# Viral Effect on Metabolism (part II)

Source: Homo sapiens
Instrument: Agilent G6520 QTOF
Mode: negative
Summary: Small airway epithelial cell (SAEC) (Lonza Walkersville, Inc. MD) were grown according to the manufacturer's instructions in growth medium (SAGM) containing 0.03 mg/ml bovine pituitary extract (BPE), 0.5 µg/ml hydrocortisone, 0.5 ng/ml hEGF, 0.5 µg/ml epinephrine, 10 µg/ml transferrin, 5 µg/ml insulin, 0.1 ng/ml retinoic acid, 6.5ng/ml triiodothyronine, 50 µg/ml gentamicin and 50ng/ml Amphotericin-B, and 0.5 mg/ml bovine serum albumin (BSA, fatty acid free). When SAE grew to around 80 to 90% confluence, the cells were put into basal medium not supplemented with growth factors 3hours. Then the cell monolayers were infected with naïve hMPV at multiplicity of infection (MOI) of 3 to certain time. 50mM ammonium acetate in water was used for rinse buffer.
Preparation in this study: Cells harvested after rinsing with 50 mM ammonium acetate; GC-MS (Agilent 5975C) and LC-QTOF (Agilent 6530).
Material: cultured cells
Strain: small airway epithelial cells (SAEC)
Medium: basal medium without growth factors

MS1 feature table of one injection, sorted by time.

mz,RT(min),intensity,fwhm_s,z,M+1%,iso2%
325.182,28.52,1.3e3,47,-,-,-
463.289,28.53,1.6e3,73,-,-,-
199.170,28.53,1.4e3,55,-,-,-
178.046,28.53,1.2e3,51,-,-,-
263.102,28.55,1.5e3,85,-,-,-
443.090,28.55,1.1e3,46,-,-,-
397.137,28.58,1.3e3,91,-,-,-
208.935,28.60,2.1e3,118,-,-,-
344.999,28.60,1.9e3,10,-,-,-
248.051,28.60,1.6e3,29,-,-,-
417.267,28.60,1.3e3,85,-,-,-
377.188,28.60,1.3e3,17,-,-,-
625.392,28.60,1.3e3,11,-,-,-
157.032,28.60,1.1e3,114,-,-,-
609.357,28.62,1.5e3,70,-,-,-
352.092,28.62,1.2e3,24,-,-,-
263.044,28.63,2.3e3,25,-,-,-
286.049,28.63,1.9e3,84,-,-,-
293.179,28.63,1.5e3,9,-,-,-
489.303,28.63,1.4e3,15,-,-,-
372.110,28.63,1.3e3,38,-,-,-
352.086,28.65,1.1e3,10,-,-,-
195.037,28.67,1.6e3,28,-,-,-
344.992,28.68,2.2e3,117,-,-,-
356.994,28.68,1.2e3,115,-,-,-
277.058,28.68,1.2e3,20,-,-,-
365.109,28.75,2.4e3,124,-,-,-
254.022,28.77,1.4e3,80,-,-,-
365.237,28.77,1.4e3,6,-,-,-
248.055,28.77,1.2e3,18,-,-,-
391.243,28.78,1.6e3,25,-,-,-
599.375,28.78,1.1e3,50,-,-,-
582.367,28.80,1.8e3,83,-,-,-
134.976,28.80,1.1e3,24,-,-,-
194.939,28.82,2.3e3,116,-,-,-
237.092,28.82,1.7e3,137,-,-,-
210.922,28.82,1.6e3,121,-,-,-
969.002,28.82,1.3e3,114,-,-,-
291.101,28.87,2.1e3,38,-,-,-
261.058,28.87,1.6e3,94,-,-,-
145.034,28.88,1.3e3,41,-,-,-
446.273,28.88,1.2e3,33,-,-,-
337.234,28.90,1.7e3,222,-,-,-
316.062,28.90,1.3e3,121,-,-,-
347.086,28.92,1.2e3,37,-,-,-
263.044,28.93,2.1e3,14,-,-,-
248.051,28.93,1.4e3,10,-,-,-
287.099,28.95,1.1e3,8,-,-,-
591.335,28.97,1.5e3,46,-,-,-
388.134,28.98,1.2e3,58,-,-,-
352.037,29.02,2.1e3,261,-,-,-
448.265,29.02,1.8e3,41,-,-,-
195.039,29.02,1.3e3,9,-,-,-
263.040,29.03,2.5e3,10,-,-,-
592.335,29.03,1.1e3,34,-,-,-
367.061,29.07,1.1e3,12,-,-,-
383.119,29.08,1.5e3,52,-,-,-
276.049,29.08,1.1e3,33,-,-,-
352.088,29.12,1.5e3,16,-,-,-
195.035,29.12,1.5e3,28,-,-,-
248.049,29.15,1.4e3,5,-,-,-
194.983,29.15,1.4e3,31,-,-,-
397.134,29.15,1.2e3,21,-,-,-
318.148,29.17,1.7e3,121,-,-,-
194.057,29.18,1.3e3,48,-,-,-
276.053,29.20,1.1e3,9,-,-,-
377.188,29.20,1.1e3,7,-,-,-
352.091,29.22,1.2e3,14,-,-,-
345.089,29.23,2.3e3,221,-,-,-
462.280,29.23,1.3e3,61,-,-,-
404.231,29.25,1.3e3,60,-,-,-
297.153,29.27,1.2e3,28,-,-,-
263.042,29.28,2.6e3,34,-,-,-
183.009,29.30,1.2e3,68,-,-,-
780.028,29.30,1.1e3,215,-,-,-
341.029,29.33,2.2e3,250,-,-,-
248.053,29.35,1.6e3,12,-,-,-
334.144,29.35,1.4e3,24,-,-,-
233.924,29.35,1.3e3,35,-,-,-
171.103,29.35,1.2e3,28,-,-,-
194.982,29.37,1.3e3,19,-,-,-
336.897,29.38,1.5e3,24,-,-,-
261.060,29.40,1.6e3,15,-,-,-
275.106,29.42,2.9e3,236,-,-,-
459.308,29.45,1.7e3,86,-,-,-
194.057,29.45,1.4e3,13,-,-,-
448.260,29.47,1.7e3,17,-,-,-
277.055,29.47,1.3e3,25,-,-,-
276.048,29.47,1.1e3,28,-,-,-
119.137,29.47,1.1e3,64,-,-,-
473.288,29.50,1.4e3,16,-,-,-
258.922,29.52,1.7e3,31,-,-,-
286.047,29.53,1.6e3,111,-,-,-
430.248,29.53,1.1e3,67,-,-,-
195.038,29.55,1.4e3,37,-,-,-
372.110,29.55,1.2e3,105,-,-,-
287.099,29.55,1.1e3,13,-,-,-
599.375,29.57,1.1e3,44,-,-,-
248.055,29.58,1.7e3,19,-,-,-
352.087,29.58,1.3e3,5,-,-,-
